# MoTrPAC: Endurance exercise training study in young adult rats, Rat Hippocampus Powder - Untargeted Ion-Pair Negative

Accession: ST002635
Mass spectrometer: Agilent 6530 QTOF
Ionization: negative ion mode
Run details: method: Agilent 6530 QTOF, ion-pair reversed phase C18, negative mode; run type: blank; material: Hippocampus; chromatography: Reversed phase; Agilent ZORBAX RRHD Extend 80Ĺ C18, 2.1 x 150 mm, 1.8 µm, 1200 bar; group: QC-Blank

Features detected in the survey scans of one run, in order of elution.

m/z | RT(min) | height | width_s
652.849 | 3.23 | 7.7e2 | 17
626.873 | 3.23 | 7.6e2 | 9
736.912 | 3.23 | 6.3e2 | 8
614.913 | 3.25 | 1.2e3 | 12
141.018 | 3.25 | 1.0e3 | 20
690.914 | 3.25 | 7.2e2 | 12
814.856 | 3.25 | 6.2e2 | 9
117.929 | 3.27 | 8.7e2 | 17
596.955 | 3.27 | 6.7e2 | 5
598.956 | 3.28 | 1.7e3 | 28
640.953 | 3.28 | 1.1e3 | 13
708.880 | 3.28 | 8.2e2 | 27
687.911 | 3.28 | 6.9e2 | 14
1080.936 | 3.28 | 6.9e2 | 13
604.970 | 3.28 | 6.6e2 | 10
722.950 | 3.28 | 6.4e2 | 5
592.939 | 3.30 | 1.2e3 | 30
716.885 | 3.30 | 1.1e3 | 6
482.985 | 3.30 | 9.6e2 | 10
710.870 | 3.30 | 8.3e2 | 17
720.974 | 3.30 | 7.8e2 | 9
769.913 | 3.32 | 9.7e2 | 10
774.919 | 3.32 | 8.2e2 | 17
716.952 | 3.32 | 8.0e2 | 16
632.882 | 3.32 | 7.5e2 | 26
730.837 | 3.33 | 8.8e2 | 19
628.869 | 3.33 | 8.2e2 | 20
714.881 | 3.33 | 8.1e2 | 21
618.919 | 3.33 | 7.8e2 | 10
554.965 | 3.33 | 7.2e2 | 14
635.875 | 3.33 | 6.6e2 | 7
674.790 | 3.33 | 6.4e2 | 8
692.911 | 3.35 | 7.6e2 | 30
712.876 | 3.35 | 7.0e2 | 13
584.935 | 3.35 | 6.2e2 | 11
534.923 | 3.37 | 1.1e3 | 11
616.937 | 3.37 | 8.4e2 | 12
772.914 | 3.37 | 7.3e2 | 11
714.952 | 3.38 | 8.0e2 | 9
531.919 | 3.38 | 6.2e2 | 6
